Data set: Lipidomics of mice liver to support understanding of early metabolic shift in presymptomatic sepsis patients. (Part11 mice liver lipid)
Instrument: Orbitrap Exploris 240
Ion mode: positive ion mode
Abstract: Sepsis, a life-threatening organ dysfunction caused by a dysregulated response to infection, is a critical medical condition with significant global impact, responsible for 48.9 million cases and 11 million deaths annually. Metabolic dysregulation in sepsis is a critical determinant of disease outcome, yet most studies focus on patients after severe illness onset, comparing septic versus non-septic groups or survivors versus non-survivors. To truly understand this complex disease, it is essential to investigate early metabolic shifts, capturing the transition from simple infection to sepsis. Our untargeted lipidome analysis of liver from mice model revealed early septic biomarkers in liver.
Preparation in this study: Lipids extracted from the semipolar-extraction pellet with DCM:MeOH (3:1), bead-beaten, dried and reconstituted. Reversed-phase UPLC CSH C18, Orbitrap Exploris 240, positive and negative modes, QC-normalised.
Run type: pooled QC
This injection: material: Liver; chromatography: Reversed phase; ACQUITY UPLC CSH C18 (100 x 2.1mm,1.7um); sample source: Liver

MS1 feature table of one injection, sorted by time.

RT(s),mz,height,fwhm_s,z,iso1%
587,962.538,7.1e5,13,-,-
587,967.566,6.8e5,12,-,-
587,786.525,6.1e5,8,-,-
587,917.557,7.5e5,12,1,47
587,931.557,3.1e5,3,-,-
587,785.589,2.8e5,4,-,-
587,846.091,2.3e5,5,-,-
588,838.220,6.8e5,8,-,-
588,874.571,5.5e5,9,1,60
588,818.564,5.5e5,10,1,67
588,938.230,4.8e5,7,-,-
588,702.544,4.4e5,11,1,49
588,868.654,3.9e5,14,-,-
588,222.113,3.0e5,43,-,-
588,798.599,2.3e5,5,-,-
589,936.232,6.6e5,9,-,-
589,892.284,4.4e5,8,-,-
589,692.524,2.7e5,9,-,-
589,858.599,1.6e6,9,1,56
589,1030.528,2.5e5,5,-,-
589,258.098,1.9e5,40,-,-
589,556.442,1.9e5,36,-,-
589,331.248,1.9e5,6,-,-
590,950.247,5.7e5,9,1,92
590,915.117,4.5e5,7,1,76
590,891.284,3.4e5,9,-,-
590,939.230,2.5e5,7,-,-
590,836.532,2.1e5,8,-,-
590,746.570,2.0e5,18,-,-
590,831.635,1.7e5,6,-,-
591,937.235,5.6e5,7,-,-
591,877.158,2.1e5,5,-,-
591,836.720,1.8e5,5,-,-
592,809.654,2.0e6,12,-,-
592,610.540,2.4e5,8,1,48
593,587.465,5.8e5,9,1,42
593,582.509,4.4e5,9,-,-
593,1044.202,2.6e5,11,1,91
594,603.439,5.0e5,9,1,46
597,350.893,2.3e5,17,-,-
598,214.918,2.5e5,38,-,-
599,282.905,3.2e5,21,-,-
599,288.922,2.7e5,15,-,-
601,782.608,3.8e5,15,-,-
602,848.614,2.4e5,16,-,-
603,686.441,1.8e5,5,-,-
604,768.554,1.1e6,11,1,59
604,764.567,2.4e5,5,-,-
604,783.611,2.3e5,15,-,-
604,760.235,2.3e5,9,-,-
604,733.621,2.3e5,7,1,44
605,702.414,2.2e5,5,-,-
605,942.561,1.1e6,11,-,-
605,564.534,4.4e5,11,-,-
605,944.564,4.1e5,12,-,-
605,907.555,3.6e5,12,-,-
605,1006.529,3.4e5,12,-,-
605,546.525,2.9e5,10,-,-
605,388.254,1.9e5,20,-,-
606,794.606,1.5e6,11,1,55
606,798.090,1.2e6,8,2,69
606,806.077,1.1e6,9,2,62
606,844.654,5.9e5,12,1,69
606,586.521,4.7e5,7,1,34
606,1190.388,4.5e5,7,2,132
606,922.516,3.2e5,13,-,-
606,438.379,2.7e5,55,-,-
606,725.528,2.0e5,7,-,-
606,202.083,1.8e5,7,-,-
607,412.778,1.0e6,9,2,40
607,840.588,7.1e5,9,1,76
607,839.569,6.9e5,6,2,76
607,945.572,4.2e5,9,-,-
607,854.575,4.1e5,8,-,-
607,1020.539,4.1e5,11,1,55
607,859.691,4.1e5,9,-,-
607,203.081,3.8e5,9,-,-
607,873.561,3.4e5,11,2,89
607,350.254,2.4e5,24,-,-
607,835.058,2.2e5,8,2,87
607,830.641,2.0e5,11,-,-
607,817.071,2.0e5,5,-,-
607,848.058,2.0e5,9,2,160
607,870.552,1.9e6,12,1,54
607,876.571,1.8e6,10,1,50
607,985.235,1.5e6,9,1,93
607,748.586,1.4e6,11,1,50
607,809.084,1.4e6,8,1,30
607,893.560,7.2e5,12,1,55
607,1224.377,6.7e5,5,2,153
607,866.541,6.4e5,11,1,69
607,906.548,5.2e5,12,-,-
607,1226.380,4.0e5,7,-,-
607,860.523,3.8e5,13,1,55
607,842.082,3.4e5,9,-,-
607,1198.375,3.4e5,6,2,164
607,477.756,3.3e5,12,-,-
607,1232.363,3.0e5,5,2,116
607,1200.378,2.8e5,5,-,-
607,887.540,2.7e5,5,-,-
607,877.036,2.6e5,6,-,-
607,822.087,2.5e5,12,-,-
607,354.285,2.2e5,7,-,-
607,565.540,2.1e5,9,-,-
607,1040.302,2.0e5,5,-,-
607,227.452,1.8e5,9,-,-
607,225.132,1.8e5,25,-,-
608,805.575,1.3e6,9,1,55
608,943.564,6.1e5,10,-,-
608,971.560,5.7e5,10,-,-
608,1201.380,4.3e5,7,2,95
608,928.528,3.8e5,10,1,54
609,984.235,1.4e6,10,-,-
609,1012.267,5.4e5,11,1,101
609,860.696,3.2e5,8,-,-
609,1000.512,3.2e5,14,-,-
609,855.575,3.0e5,12,2,107
609,904.547,2.9e5,4,-,-
609,1007.536,2.5e5,7,-,-
609,992.547,2.3e5,7,-,-
609,344.228,2.3e5,9,-,-
609,946.569,2.3e5,10,-,-
609,1013.564,2.3e5,9,-,-
609,432.280,2.1e5,26,-,-
609,476.307,1.9e5,6,-,-
609,426.342,1.8e5,9,-,-
609,797.589,9.4e5,8,-,-
609,938.539,8.0e5,12,1,63
609,1225.882,6.8e5,7,-,-
609,1014.265,6.0e5,12,1,49
609,892.545,4.3e5,12,-,-
609,958.533,3.7e5,4,-,-
609,856.569,3.4e5,9,-,-
609,986.531,2.0e5,10,-,-
609,572.437,2.0e5,34,-,-
609,821.580,1.9e5,5,-,-
609,484.385,1.9e5,18,-,-
610,834.598,1.3e6,14,1,48
610,970.556,9.1e5,11,-,-
610,203.086,7.1e5,9,-,-
610,815.624,5.2e5,13,-,-
610,868.544,4.0e5,10,1,60
610,791.617,3.0e5,9,-,-
610,908.551,2.3e5,3,-,-
610,902.567,1.8e5,10,-,-
611,1003.528,2.6e5,4,-,-
611,834.553,1.9e5,6,-,-
611,1041.298,2.2e5,5,-,-
611,1007.164,1.9e5,10,-,-
613,850.571,2.4e5,12,-,-
613,702.414,2.2e5,15,-,-
613,663.496,5.4e5,12,-,-
613,679.471,5.3e5,13,-,-
613,740.517,3.5e5,12,1,58
614,658.540,5.9e5,13,1,49
615,613.481,7.3e5,14,-,-
615,810.653,2.7e5,16,-,-
615,686.572,2.6e5,12,1,41
615,1044.203,1.3e6,11,1,98
615,1047.201,7.9e5,12,-,-
615,664.499,2.9e5,14,-,-
615,630.458,2.8e5,15,-,-
615,636.556,2.7e5,15,-,-
615,1049.200,2.3e5,10,1,37
617,614.484,4.0e5,22,-,-
617,1102.265,3.3e5,12,-,-
617,1046.203,1.1e6,11,-,-
617,1048.202,3.9e5,11,-,-
617,1073.233,2.4e5,10,1,105
617,350.893,2.4e5,14,-,-
617,1072.233,2.1e5,8,-,-
618,1100.267,2.9e5,11,1,96
619,1103.266,1.9e5,11,1,69
622,629.455,6.7e5,16,-,-
623,825.559,3.7e5,5,-,-
623,832.581,3.0e5,5,-,-
623,855.150,2.4e5,6,-,-
623,777.563,2.1e5,8,-,-
623,926.447,1.9e5,5,-,-
623,942.477,2.7e5,7,1,65
623,1105.169,2.1e5,6,-,-
624,842.475,3.2e5,7,-,-
624,274.274,3.0e5,68,-,-
624,860.238,2.8e5,5,-,-
624,870.601,2.3e5,5,-,-
624,387.215,2.1e5,6,-,-
624,983.313,2.0e5,5,1,90
624,741.556,2.0e5,3,-,-
624,829.498,1.9e5,3,-,-
624,844.474,1.8e5,3,-,-
624,735.574,8.5e5,14,-,-
624,877.269,6.4e5,7,1,83
624,508.582,3.8e5,10,-,-
624,802.283,3.7e5,8,1,79
624,236.168,3.2e5,7,-,-
624,892.285,3.2e5,7,-,-
624,440.359,2.8e5,5,-,-
625,874.486,1.0e6,18,-,-
625,876.267,6.5e5,10,-,-
625,926.253,3.5e5,7,-,-
